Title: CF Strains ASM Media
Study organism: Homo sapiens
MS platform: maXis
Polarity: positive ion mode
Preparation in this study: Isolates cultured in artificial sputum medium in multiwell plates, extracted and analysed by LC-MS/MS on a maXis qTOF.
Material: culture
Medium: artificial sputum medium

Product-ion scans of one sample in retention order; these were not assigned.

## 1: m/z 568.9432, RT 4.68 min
ProductMz	rel. int.
79.9806	5.4
137.0289	5.2
146.0302	5.2
155.0064	5.6
161.0232	6.0
179.0555	7.3
185.0228	5.8
196.0410	6.9
200.0441	5.3
241.1072	7.1
251.0824	6.5
273.9868	16.5
292.1693	5.6
293.9720	86.5
294.9757	28.8
295.8841	5.3
295.9681	100.0
296.9733	15.0
297.9653	13.9
303.3159	6.8
315.9283	5.3
331.9333	5.2
345.9644	6.5
349.9579	6.7
366.9529	6.0
367.9741	5.6
374.9737	5.4
377.0919	7.8
385.1696	5.9
386.0127	6.5
394.2737	7.5
415.1386	6.6
433.9247	5.3
494.0753	5.4
530.9551	6.1
567.3126	6.4

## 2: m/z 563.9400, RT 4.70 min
ProductMz	rel. int.
137.0257	21.3
174.9772	5.6
246.1084	5.5
263.1653	6.2
265.0908	5.9
271.9891	32.2
272.9903	7.9
273.9846	23.8
274.9838	5.0
276.0175	5.2
277.0058	5.0
293.9708	100.0
294.9688	19.1
295.0707	9.7
295.1151	5.4
295.9680	49.8
321.2375	5.6
322.0582	17.9
323.0669	6.8
323.1271	6.0
328.9994	6.9
344.0111	5.5
355.1495	6.6
363.9669	9.0
374.0350	5.1
387.0013	6.6
423.2047	5.2
434.0612	5.2
457.0063	6.1
481.9690	8.6
482.9786	10.3
483.9778	11.7
484.0338	5.6
485.9698	5.4
511.9072	5.4
525.2385	9.0

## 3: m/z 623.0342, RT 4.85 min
ProductMz	rel. int.
117.0773	20.4
168.0065	17.1
196.1748	18.6
221.0151	17.1
225.0645	16.9
226.0737	17.7
226.9052	15.7
237.0594	19.2
247.0451	24.4
254.9274	15.7
267.9534	18.3
289.9446	16.3
290.9387	16.3
291.9516	17.4
323.0060	17.1
327.0341	20.6
352.9618	16.0
353.9934	16.3
371.9661	21.5
399.2114	17.1
411.9795	16.6
415.9779	17.1
416.9670	20.9
451.1487	16.0
455.9928	17.1
462.4112	19.8
475.9947	24.7
477.9914	76.7
479.0452	17.4
520.9061	17.1
540.0091	84.9
541.0120	22.4
558.0156	100.0
559.0134	18.0
591.8301	16.0
623.0302	83.4

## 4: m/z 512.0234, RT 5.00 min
ProductMz	rel. int.
98.9755	6.1
100.9910	5.8
131.0881	7.8
131.9567	7.4
143.0594	5.5
163.0096	6.5
166.9798	6.7
171.0812	6.2
184.9893	8.1
197.0740	59.2
198.0774	11.7
199.0724	7.1
202.1093	6.9
209.1179	6.0
211.0882	18.2
237.1012	6.1
241.0442	100.0
242.0467	22.2
243.0448	6.4
246.1270	5.5
246.9885	6.6
259.1241	5.3
285.0096	5.7
286.1861	19.2
288.1864	5.3
290.9500	6.0
290.9975	6.0
297.9596	5.7
309.0933	5.4
331.0742	8.2
359.0294	6.4
377.0607	13.7
378.1172	7.0
420.2939	5.6
421.1420	5.7
481.0130	6.1

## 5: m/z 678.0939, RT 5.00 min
ProductMz	rel. int.
83.0495	5.1
123.1175	5.8
144.0478	4.5
153.1261	4.6
165.0486	5.9
223.0972	4.6
231.0015	4.8
251.0804	7.8
261.8930	5.1
271.0334	5.6
282.9294	5.8
289.0070	5.4
290.9703	4.6
293.0575	58.8
294.0582	8.1
297.0407	5.9
301.0592	5.5
311.0675	100.0
312.0692	21.4
313.0677	6.8
316.8651	4.5
358.8113	5.2
380.1182	5.7
387.0598	6.0
397.1798	4.8
403.9351	7.0
412.0278	12.2
413.0298	7.4
438.0542	4.8
439.0200	6.0
518.1686	5.0
542.1321	6.0
544.9869	4.6
550.8591	5.0
593.0193	4.7
628.6839	4.6

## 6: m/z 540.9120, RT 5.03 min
ProductMz	rel. int.
116.0576	12.6
153.0044	21.0
154.9961	10.3
157.0647	10.9
172.9713	10.1
182.0737	15.4
200.9551	24.0
202.9517	35.2
210.0693	32.3
211.0730	17.0
215.0750	11.7
231.0277	9.7
253.1811	10.4
275.0307	9.5
299.1410	15.1
319.0697	13.8
319.2011	10.6
320.0776	10.0
335.0649	12.5
352.9484	100.0
353.2263	9.8
353.9492	17.3
354.9482	88.7
355.9493	23.2
356.9872	10.3
363.0836	15.7
379.0331	95.3
380.0406	35.5
381.0305	99.4
382.0337	34.3
389.0811	10.3
406.1060	12.8
442.9289	14.8
444.9170	17.0
538.9174	24.8
540.9131	69.9

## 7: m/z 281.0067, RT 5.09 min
ProductMz	rel. int.
82.9843	11.2
91.0599	9.9
104.0484	9.4
105.0708	9.6
120.0461	11.0
121.0289	22.0
138.9875	9.2
145.0565	13.3
147.0456	11.0
148.0283	14.2
149.0352	11.9
154.0641	19.2
159.0662	26.2
165.0666	11.0
172.0831	19.0
182.0659	9.2
183.0649	10.3
184.0738	9.9
185.0687	9.6
190.0239	9.2
190.0506	9.4
198.1061	9.8
204.0451	9.8
208.0647	17.9
209.0714	28.4
212.0673	9.4
214.1309	9.8
217.0258	10.6
236.1052	12.8
243.0346	17.6
244.0409	100.0
245.0475	27.0
246.0410	69.1
254.1565	9.9
256.0424	10.3
279.0103	31.7

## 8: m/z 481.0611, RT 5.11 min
ProductMz	rel. int.
102.0889	13.6
125.0997	11.8
134.1098	12.7
144.8676	13.4
146.0279	12.3
148.9247	14.8
172.0761	12.3
180.9278	11.8
191.8968	16.1
196.0674	13.9
203.1065	12.7
211.0892	100.0
212.0903	20.9
225.1122	13.2
232.0666	13.6
238.1411	15.0
247.0983	13.4
263.1141	13.9
264.0952	13.2
279.0845	14.1
293.0770	15.0
300.0876	15.0
302.1783	12.3
317.0922	12.7
318.1003	21.4
328.0875	17.5
330.0897	15.2
331.0741	57.0
334.0887	16.4
346.0949	87.3
347.0983	26.6
383.1090	13.2
388.2581	14.3
446.0838	13.6
465.1510	12.0
481.0574	15.5

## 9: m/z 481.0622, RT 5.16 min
ProductMz	rel. int.
112.9902	16.3
119.0405	13.0
131.1087	16.1
147.0408	14.2
166.0897	17.3
168.0708	17.5
172.0863	14.2
178.9171	14.9
183.0560	14.9
205.0685	18.0
210.0835	18.2
211.0888	63.6
233.1517	14.9
240.1081	13.7
252.9315	14.0
274.1778	13.7
275.0804	14.0
277.0936	14.7
285.6948	18.2
298.2446	13.0
302.1078	13.2
319.0699	25.3
328.0872	36.4
331.0736	49.9
332.0789	22.5
333.0849	32.6
333.9831	13.7
338.1556	15.4
344.2140	13.0
346.0961	100.0
347.0987	33.8
375.1315	15.4
398.3496	16.1
429.2869	14.4
466.0321	16.3
481.0598	22.9

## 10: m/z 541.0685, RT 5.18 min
ProductMz	rel. int.
95.0889	7.6
159.0543	6.1
175.0054	6.3
210.0688	36.6
216.0300	7.5
218.1024	6.1
226.0942	7.7
231.0294	8.6
251.2304	7.6
263.0833	6.9
270.0889	44.9
271.0890	10.7
277.0974	6.1
278.0888	7.3
290.0776	6.2
304.0817	10.0
318.0879	15.7
319.0900	8.8
320.0786	12.9
328.0720	8.4
331.0753	8.1
333.0474	10.0
335.0704	22.9
344.0712	8.6
346.0859	20.8
347.0925	8.3
348.0742	9.8
354.9445	8.1
361.0814	10.3
363.0963	8.0
374.0762	8.5
375.2123	6.4
378.1111	6.5
405.0868	6.5
406.1050	100.0
407.1063	26.9

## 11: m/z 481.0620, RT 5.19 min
ProductMz	rel. int.
106.0654	10.6
110.0722	14.4
113.0008	13.0
149.0107	11.0
154.0229	14.0
167.8930	13.8
183.9535	14.4
194.0865	11.8
211.0871	55.5
212.0898	26.1
231.0500	12.4
236.0988	11.8
237.1082	10.6
242.0526	13.4
261.0510	11.2
289.0376	11.8
290.0083	12.8
290.1078	11.2
304.9895	13.4
310.1708	10.6
316.0661	12.0
318.9351	13.6
319.0767	30.2
321.9276	12.6
328.0858	16.8
331.0767	36.7
332.0746	18.4
336.9832	12.6
346.0973	100.0
347.1036	19.0
365.9900	11.0
394.0723	12.6
437.2934	15.6
440.0454	12.6
466.0769	14.8
481.0628	18.4

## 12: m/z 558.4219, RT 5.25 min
ProductMz	rel. int.
103.0571	7.3
109.1045	10.0
117.0901	8.3
129.0591	10.0
131.0040	8.1
136.9305	7.7
149.0288	8.7
152.1242	9.7
173.0917	7.8
174.1499	8.6
175.1403	8.7
183.0864	8.9
192.0315	10.0
211.0881	100.0
213.0730	8.0
233.1803	11.2
265.0908	7.8
274.1454	8.9
300.0496	11.5
309.1423	8.7
312.9461	8.1
329.1978	16.4
349.0667	40.2
349.1067	7.7
350.0731	11.8
365.8797	10.0
375.0929	7.4
383.0734	8.9
395.0317	8.7
398.0972	46.6
398.1353	7.6
399.1026	17.0
413.0391	7.6
538.9757	8.6
543.1323	7.8
555.9142	8.0

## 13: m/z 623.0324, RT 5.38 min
ProductMz	rel. int.
103.0088	9.7
125.9917	9.4
149.0193	10.2
183.9591	9.6
188.0146	9.3
234.0968	9.9
234.9065	9.3
251.0227	10.8
269.9419	11.1
271.7575	9.3
289.9442	8.7
310.0259	10.5
317.7295	9.3
351.9606	11.7
353.9656	11.3
354.9289	8.7
393.9727	13.5
399.2947	8.4
411.9850	13.7
413.9763	10.8
415.9704	10.8
476.0003	10.5
477.9854	28.3
478.9933	10.3
494.0358	11.6
494.0756	10.3
494.8845	13.4
508.0202	8.8
539.4517	10.0
540.0060	80.2
541.0051	11.1
558.0170	19.6
559.0194	12.5
580.8650	9.4
602.0142	9.1
623.0330	100.0

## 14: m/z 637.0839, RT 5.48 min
ProductMz	rel. int.
139.0813	11.2
154.9717	16.9
188.9615	11.2
225.0732	20.4
227.1297	11.7
229.1563	13.0
244.2037	18.5
255.9725	14.6
287.0881	12.8
322.9843	12.4
329.0788	16.9
338.9493	14.2
343.0864	11.2
349.9132	12.6
356.0713	11.0
364.0001	17.2
365.1173	14.0
381.1772	11.7
383.0667	100.0
384.0767	27.7
385.0704	14.2
386.0713	16.9
394.0724	14.6
395.1741	12.8
401.0880	11.2
404.0633	13.0
428.1390	19.9
433.9453	11.2
471.9922	11.7
472.1233	27.2
496.8230	15.1
506.0996	14.2
508.0020	12.1
521.0327	13.0
589.0758	13.5
604.6260	11.9

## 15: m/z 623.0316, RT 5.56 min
ProductMz	rel. int.
59.9804	12.8
122.0765	14.8
125.9887	11.3
156.8930	15.2
174.9510	12.8
186.9639	21.6
227.0757	13.0
237.9568	15.9
250.9438	13.2
269.0150	12.6
269.9352	12.0
289.9431	11.5
309.9503	13.2
329.9666	12.0
333.9529	15.5
337.1001	11.8
340.1801	11.7
353.1147	12.0
353.8136	13.4
395.1544	15.4
413.2614	12.6
413.9803	39.0
415.9768	13.2
431.2126	16.5
433.9827	16.1
455.9922	24.7
457.9727	17.5
475.9944	30.1
477.9890	37.1
521.0509	12.4
540.0070	84.1
541.0114	29.7
558.0219	28.9
602.0358	14.6
621.4224	52.1
623.0326	100.0

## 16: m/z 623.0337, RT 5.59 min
ProductMz	rel. int.
81.0706	12.3
126.0018	9.8
204.9718	13.3
227.1748	9.6
248.9797	10.1
269.9928	9.6
272.9353	10.1
281.2272	11.7
291.9312	13.8
305.0635	10.4
351.9562	11.5
352.9694	10.1
373.9816	15.2
374.8509	9.6
375.0280	12.2
383.0334	10.9
393.0475	9.9
393.9719	11.0
409.1655	19.4
415.9727	48.8
435.9814	10.7
454.1303	10.4
455.0118	9.8
455.9919	15.5
457.9873	19.7
476.0022	12.3
477.9904	52.8
478.9756	9.9
534.2565	11.5
540.0084	83.7
541.0076	9.8
554.3039	10.7
558.0181	24.3
621.4213	100.0
621.5192	10.2
623.0334	61.1

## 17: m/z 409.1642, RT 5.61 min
ProductMz	rel. int.
84.0826	5.4
88.0389	3.8
89.0415	5.6
91.0561	4.6
94.0701	4.4
96.0801	3.5
102.0969	3.9
120.9612	5.0
121.0665	4.6
124.1255	6.0
133.0827	3.5
166.1411	6.5
168.0992	5.7
178.1709	4.3
181.0802	3.7
182.0954	4.0
183.1000	5.2
197.0221	3.5
202.1120	4.9
216.1279	4.3
248.1242	4.2
255.0797	4.4
264.0563	4.8
265.1525	4.3
267.0820	3.6
274.0694	4.9
282.1913	3.8
289.1094	5.0
296.8972	3.9
316.1406	4.4
321.0191	3.8
327.0988	5.7
385.0294	4.8
397.1289	5.2
407.3147	4.2
409.1642	100.0

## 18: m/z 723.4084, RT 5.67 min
ProductMz	rel. int.
162.0604	6.5
162.1196	6.6
166.9155	6.2
169.0151	7.3
175.0455	11.1
256.0390	8.4
266.1273	6.2
299.1513	6.9
314.3153	7.6
321.2857	8.9
322.2734	7.7
327.1377	8.1
335.1058	21.3
335.2184	6.6
336.1057	10.6
337.1234	8.0
339.3009	6.9
341.0162	8.3
376.0827	6.6
409.1631	100.0
409.3867	10.6
410.1698	16.3
413.7905	6.6
450.0718	6.9
451.2027	7.2
453.0413	6.9
479.2183	6.8
510.3249	8.3
550.1080	6.2
553.4373	7.5
564.0564	10.0
596.0388	6.4
628.0708	6.2
649.1482	7.0
653.8821	7.9
721.3435	6.8

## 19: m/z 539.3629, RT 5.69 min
ProductMz	rel. int.
71.9915	5.6
122.0831	6.0
156.1071	6.8
160.0798	7.2
173.0734	11.8
184.9497	5.4
186.0543	5.6
191.0823	7.4
206.0203	5.6
206.1173	5.7
217.0052	7.7
222.1037	6.7
244.0172	8.3
264.2434	5.7
270.1869	100.0
270.2455	5.8
271.1909	23.4
272.1702	5.9
272.1924	5.8
274.1843	5.6
285.0734	9.4
301.0800	6.7
317.0846	5.5
329.0570	5.6
337.2754	5.4
350.0470	5.5
353.2004	6.5
355.2356	6.2
363.0971	9.6
372.0585	9.9
404.0750	6.7
421.1910	5.6
483.0468	7.1
505.2277	5.4
506.2022	6.2
521.4500	6.3

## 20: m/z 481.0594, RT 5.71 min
ProductMz	rel. int.
98.0600	13.0
105.1278	12.5
121.1032	11.8
155.0236	13.0
159.0741	13.4
184.0397	13.0
184.0785	14.4
198.0779	12.0
200.1592	16.2
205.1595	12.0
211.0880	30.1
222.0651	12.5
225.0968	15.7
253.0736	11.6
272.0980	14.6
272.1702	15.1
276.0834	22.2
279.0773	12.3
289.1049	14.4
292.9471	12.3
297.0304	13.7
303.0806	27.8
317.1163	12.3
327.0659	15.5
331.0740	22.7
332.0770	17.4
333.0880	12.7
345.0861	30.8
346.0912	100.0
347.0989	12.7
348.0970	11.8
349.0619	13.2
448.0751	12.3
450.1942	13.0
453.1556	13.9
468.0356	13.7

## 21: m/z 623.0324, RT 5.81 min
ProductMz	rel. int.
125.9884	10.7
203.1489	9.2
206.1090	8.9
212.9165	14.0
243.9336	9.0
243.9709	10.2
246.1554	10.1
260.1628	23.8
264.2696	9.5
274.9257	11.2
284.1582	10.4
288.9431	9.8
309.9539	9.2
320.0633	10.6
352.9361	11.5
353.9497	28.4
363.2993	9.3
393.9774	21.9
394.2029	9.3
396.3686	10.1
411.9828	14.4
414.9890	12.0
415.9740	17.5
455.9945	19.1
476.0013	28.9
477.9936	38.7
494.1684	9.5
503.1572	9.3
520.0203	12.3
540.0084	100.0
541.0088	18.2
558.0214	20.0
559.0178	10.6
564.1423	9.0
602.0240	17.4
623.0314	89.9

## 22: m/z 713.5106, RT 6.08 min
ProductMz	rel. int.
280.2679	2.0
282.2820	19.0
283.2867	3.5
297.2921	4.4
298.2961	2.0
299.3080	100.0
300.3105	24.1
301.3127	3.3
437.1936	2.0

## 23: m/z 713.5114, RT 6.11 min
ProductMz	rel. int.
280.2630	2.3
282.2812	17.9
283.2853	4.4
297.2927	4.6
298.2935	1.6
299.3084	100.0
300.3107	19.6
301.3152	3.4
437.1915	3.0
438.1977	1.0

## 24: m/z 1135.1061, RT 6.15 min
ProductMz	rel. int.
203.0790	3.7
204.0849	2.1
229.1294	1.7
241.1351	2.0
295.0704	3.1
302.9492	2.0
320.0724	1.8
337.2281	1.7
341.0902	2.1
388.1718	1.8
439.0831	1.9
443.0876	8.3
502.0476	2.2
507.6126	2.5
518.0302	3.7
521.0875	2.7
529.0084	2.0
531.5168	2.0
546.0171	3.4
549.0358	2.3
556.0547	3.4
558.0776	1.8
560.0364	2.0
560.0918	1.9
562.0446	2.5
578.0512	100.0
579.0538	29.4
579.1224	2.2
580.0494	64.2
581.0500	20.9
582.0504	10.4
582.5623	1.9
583.0453	4.4
584.0487	1.8
909.1906	2.2
930.9511	2.0

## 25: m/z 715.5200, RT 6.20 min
ProductMz	rel. int.
83.0822	11.7
117.0903	14.4
124.9353	12.8
168.0633	13.5
175.1341	11.7
191.0799	12.6
216.9617	11.9
268.0641	11.9
278.1555	13.5
281.0673	12.6
282.2856	44.2
283.2840	25.2
284.9397	15.7
291.2219	21.9
291.9789	14.6
294.1466	15.0
299.1349	13.3
299.3067	100.0
300.3109	39.2
300.3532	11.5
301.3462	13.0
304.1894	11.5
313.2844	11.9
433.2547	11.5
438.2049	12.6
475.9743	11.5
575.5024	13.9
576.9244	11.7
593.2661	14.2
624.0336	15.3
635.9832	11.7
637.9950	14.6
652.1109	11.7
654.2802	13.5
656.0712	11.7
713.2986	20.8

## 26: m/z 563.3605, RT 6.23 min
ProductMz	rel. int.
78.9705	6.9
111.0086	6.3
137.0223	12.1
139.9642	11.1
149.0259	58.0
151.0305	6.4
152.0336	6.1
167.0373	8.8
191.0826	6.2
225.1031	6.6
231.0259	6.3
245.0663	6.9
270.1868	11.6
271.1974	6.5
271.9869	7.1
272.2017	21.2
273.2061	13.5
284.1973	6.9
285.0348	7.7
289.2104	11.0
291.1530	7.2
291.1982	15.6
292.1678	100.0
293.1711	17.8
294.1833	91.6
295.1859	25.2
296.1906	9.7
303.0460	6.2
331.1231	7.7
348.0677	7.2
361.0782	8.6
421.1098	14.8
422.1074	7.8
429.0812	6.3
481.2751	7.4
486.3251	6.6

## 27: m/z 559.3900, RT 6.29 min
ProductMz	rel. int.
68.0055	2.5
70.0118	2.0
123.9086	1.8
137.0290	2.5
149.0244	18.4
150.0232	1.9
162.0580	1.9
163.9576	1.8
167.0353	3.5
176.0704	1.8
219.8405	1.7
231.0351	1.7
233.1307	1.7
270.1874	40.1
271.1897	12.4
271.3252	2.0
272.1160	2.7
272.2025	100.0
273.2059	17.5
273.9851	2.4
274.2075	3.7
284.1986	2.2
285.2070	3.2
288.1974	92.8
289.0818	2.1
289.2010	23.4
290.2062	5.5
292.1697	1.8
337.1843	1.7
349.0774	1.8
362.0877	2.2
382.1640	2.0
386.2162	1.8
421.1025	7.3
427.0744	1.8
531.5170	1.9

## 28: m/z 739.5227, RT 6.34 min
ProductMz	rel. int.
69.0124	6.7
80.8684	5.0
90.0083	6.8
124.9974	5.3
127.0504	5.1
130.1500	6.2
153.8701	4.6
184.0811	6.1
191.1045	5.8
243.0899	8.5
247.0433	5.2
266.9845	5.8
273.1126	7.2
288.1969	5.2
295.9663	4.6
307.3174	6.1
308.2960	17.3
314.1115	5.3
325.3237	100.0
326.3277	13.3
326.3729	4.8
327.3312	4.6
347.3228	9.1
349.1701	6.0
374.1698	5.0
393.2877	6.9
428.4021	5.8
437.2043	5.3
445.1393	5.0
472.3163	6.0
515.2682	5.5
599.4855	6.5
602.1410	6.4
626.2845	5.7
645.0078	4.9
737.4975	7.1

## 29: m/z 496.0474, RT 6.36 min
ProductMz	rel. int.
81.0742	11.4
123.1200	7.6
135.0323	11.1
149.0258	30.7
149.0630	7.3
164.8932	7.0
165.0361	8.4
166.9749	9.1
167.8546	8.5
183.0556	9.4
185.0725	15.5
186.0574	9.1
197.0697	7.3
211.0864	27.8
213.0681	100.0
214.0726	18.4
245.9342	7.0
254.0016	10.5
277.1783	9.4
296.2846	7.0
299.2964	8.1
306.2793	9.1
310.7597	7.9
335.0670	7.3
336.2142	9.6
343.2489	9.9
357.0895	8.2
357.9991	9.9
363.1629	7.4
369.2301	7.3
378.2610	8.2
383.0896	9.7
416.1077	7.9
425.1747	8.7
440.3088	7.4
476.2476	9.0

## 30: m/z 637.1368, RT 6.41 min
ProductMz	rel. int.
156.0898	11.9
159.0943	11.4
174.9247	11.4
175.0652	24.0
182.0524	14.8
189.0763	12.8
225.2403	11.7
229.1383	11.4
257.1060	11.7
258.1467	14.8
259.1563	31.0
260.1670	44.7
260.2038	20.4
261.9929	11.9
275.9306	11.9
276.9336	19.6
282.9698	11.9
292.9474	19.8
294.9441	33.2
295.9503	22.5
308.2974	18.7
309.2993	18.0
313.2707	18.0
320.2090	11.7
321.0008	15.1
325.3229	100.0
333.9874	28.1
337.1063	16.0
337.2354	19.6
415.1103	13.5
458.1674	13.3
459.0975	14.6
474.7905	13.2
536.0937	83.4
537.0983	13.3
538.0776	19.3

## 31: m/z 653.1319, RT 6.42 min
ProductMz	rel. int.
115.0535	16.9
138.0237	15.5
143.1261	13.1
146.0254	22.8
151.0914	12.1
167.0313	14.1
175.0632	32.1
199.0277	12.9
218.1107	12.9
237.1419	19.4
254.0045	14.5
260.1674	62.7
261.1687	14.3
295.9366	11.5
306.2762	12.1
308.2931	20.6
310.9386	22.8
325.3209	31.2
326.3247	16.3
337.1064	25.4
337.2360	100.0
338.1163	20.2
338.2392	45.0
339.2422	21.2
349.9818	31.4
368.1534	11.7
380.9794	15.1
413.1524	13.1
427.2384	11.9
552.0817	51.8
553.0894	47.6
553.1232	23.2
554.0798	13.7
593.2328	12.9
649.5035	11.7
651.4355	11.7

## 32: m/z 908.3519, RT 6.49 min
ProductMz	rel. int.
101.0750	5.3
154.9743	5.5
263.0784	6.0
312.1556	5.2
320.2643	7.3
323.1130	5.0
325.1996	5.1
350.1812	6.0
357.1906	5.5
358.2170	5.3
371.1597	5.2
371.2110	6.0
373.2590	5.5
386.0380	5.5
435.1970	7.5
483.3225	5.5
520.1575	5.9
568.0204	6.6
578.8783	5.9
602.1701	5.6
608.1812	21.9
609.2639	5.5
610.1767	6.9
628.1450	8.0
629.1483	10.7
630.1669	100.0
630.4831	5.8
631.1656	36.9
632.1618	20.5
633.1814	5.1
634.3693	5.1
635.3460	5.2
641.9973	5.3
648.1733	23.7
649.1785	20.7
656.9619	5.2

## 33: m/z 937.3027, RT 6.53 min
ProductMz	rel. int.
63.0042	9.4
129.1019	6.6
168.0098	6.7
259.1017	6.8
265.2524	8.0
281.1384	24.6
282.2844	7.4
284.0673	6.7
291.1670	8.0
302.2122	7.6
333.9885	9.6
426.1868	7.6
509.7234	7.1
536.0914	45.6
537.0969	18.6
538.0960	15.7
539.0815	6.9
562.1555	10.6
580.4139	6.8
624.1166	6.7
635.1403	9.1
637.1364	91.0
638.0087	6.9
638.1420	36.2
639.1452	22.2
648.6267	7.6
657.1231	13.4
658.0956	7.6
659.1167	100.0
660.1195	30.2
661.1208	22.5
664.0316	8.0
675.1710	7.9
677.1250	15.6
678.1299	10.5
735.0543	7.7

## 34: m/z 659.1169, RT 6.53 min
ProductMz	rel. int.
143.8689	10.4
158.1103	10.9
159.0590	10.4
197.0457	21.4
235.1378	10.9
240.0945	12.2
249.1707	10.9
250.2764	14.8
281.1388	100.0
282.1416	37.2
282.2428	10.2
283.1434	16.3
284.0740	10.6
284.1612	10.1
289.0107	14.4
293.0015	11.1
294.9489	16.7
301.0143	13.4
307.0173	16.7
320.2130	13.0
320.9974	17.7
323.1621	13.9
324.1676	15.6
333.9907	28.5
334.9985	10.9
353.1592	13.0
361.2811	24.3
362.0681	10.2
367.2503	11.1
367.9737	11.6
378.9893	31.6
379.9825	16.5
381.1769	11.3
386.0676	27.6
395.9876	18.2
438.1831	11.8

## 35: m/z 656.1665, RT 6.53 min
ProductMz	rel. int.
144.0764	15.0
197.0459	37.7
198.0415	14.8
210.0514	13.9
210.0802	12.3
210.1465	18.2
211.0985	13.2
276.9362	15.9
281.1397	100.0
282.1392	27.3
289.0071	34.8
294.1255	13.2
299.0001	15.0
302.2261	12.3
315.1935	17.0
319.0130	13.9
321.0005	13.9
321.0495	17.0
322.0060	16.4
323.1632	14.8
333.9917	42.3
334.9904	16.1
344.2211	12.7
344.6933	12.5
350.0035	13.2
351.3497	22.0
359.2105	17.0
363.2833	12.5
372.1188	13.2
375.9440	14.1
377.9718	15.0
379.0415	12.7
379.9941	18.6
395.1263	18.0
490.2030	15.0
513.3066	16.8

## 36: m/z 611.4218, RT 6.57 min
ProductMz	rel. int.
111.1218	4.3
132.0437	4.0
140.0796	4.4
151.0110	4.0
162.0555	4.6
192.1916	4.5
212.0879	4.1
214.0843	5.7
215.1909	5.4
223.0115	5.6
236.1707	4.8
240.0253	4.2
242.1395	4.5
274.9562	4.3
275.1566	4.2
281.2873	3.9
282.2778	3.9
296.2016	12.4
298.2188	100.0
298.2729	5.5
299.2202	34.9
300.2212	4.5
301.2323	4.1
301.9987	4.8
305.2615	4.3
306.1791	3.9
310.2833	4.1
314.2126	80.1
314.2699	6.4
315.2184	29.0
316.2181	5.3
343.0371	4.2
351.3403	4.1
385.3105	5.6
405.1433	4.8
534.0131	4.3

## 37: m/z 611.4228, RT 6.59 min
ProductMz	rel. int.
115.0878	6.0
149.0581	5.3
159.0693	5.5
175.0616	6.0
238.0858	5.2
259.9347	6.2
279.1010	6.7
282.2828	16.8
283.2743	6.1
286.2295	5.3
296.2023	9.1
297.0480	5.3
298.2183	100.0
298.2839	5.8
299.2256	19.1
300.2276	10.5
313.2384	6.0
314.2139	83.9
315.2152	30.8
316.8337	5.3
317.1416	7.8
325.1925	5.7
328.0846	6.2
331.1088	5.3
340.3417	5.4
341.2812	9.7
355.2173	5.3
400.0617	5.8
405.2312	5.8
410.8487	5.3
438.1381	5.3
440.3211	6.0
447.0372	5.3
491.1593	5.2
520.0806	5.1
609.3083	6.0

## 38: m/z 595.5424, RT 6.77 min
ProductMz	rel. int.
97.1041	2.9
98.0663	2.4
115.0874	11.8
116.0945	2.3
123.1194	3.1
159.0768	2.3
174.0797	2.7
185.1505	2.7
209.1877	3.4
211.9001	2.7
217.0763	2.2
256.2698	3.2
280.9945	2.7
282.1786	2.4
293.1729	2.3
305.9988	2.5
306.8897	2.7
308.2931	4.5
310.3131	32.5
311.3168	6.3
312.3177	2.6
314.2074	2.3
320.9985	2.5
323.2666	6.5
324.2743	3.0
325.3177	3.0
327.3401	100.0
328.3442	25.3
329.3502	3.5
339.3421	2.3
341.2832	3.6
342.2790	3.7
371.3274	3.7
374.9248	2.3
427.2068	2.2
560.4011	2.3

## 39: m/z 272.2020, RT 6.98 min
ProductMz	rel. int.
107.0648	10.6
109.1067	15.9
113.0149	13.0
117.0600	12.6
120.0457	11.4
121.0990	12.2
129.0682	11.2
130.0701	23.6
134.0672	10.8
146.0601	53.0
147.0695	27.1
154.0625	13.0
157.1347	13.6
159.0711	100.0
160.0719	33.6
161.0485	11.6
168.0820	18.7
169.0908	12.4
172.0777	27.3
173.0832	20.8
174.0897	11.8
175.0654	67.8
176.0659	22.2
183.0704	12.6
184.0768	60.7
185.0912	21.6
186.0548	41.3
186.0798	13.6
187.0598	22.6
188.0702	34.6
190.0863	19.6
198.1013	10.8
200.0694	31.0
256.1316	11.2
270.1866	31.2
272.2021	84.3

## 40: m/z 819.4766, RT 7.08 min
ProductMz	rel. int.
176.1232	5.0
184.0751	58.3
185.0824	6.8
186.0751	4.9
208.1088	4.4
264.0242	4.5
279.0380	4.1
298.2107	4.0
300.2394	3.9
319.2373	4.0
321.1397	11.0
362.2050	3.4
372.2461	3.8
396.9785	3.5
399.2592	4.6
400.2209	3.7
400.2553	5.0
408.9613	4.2
419.2480	6.0
421.2339	100.0
422.2402	23.6
424.2406	3.5
435.1724	3.8
448.2823	4.1
491.2961	4.2
499.2412	4.5
499.2990	4.3
506.9502	4.0
517.4594	4.4
530.2712	3.5
634.5818	4.5
702.5112	3.6
719.1045	3.9
783.5590	3.5
816.6814	4.2
817.6874	6.5
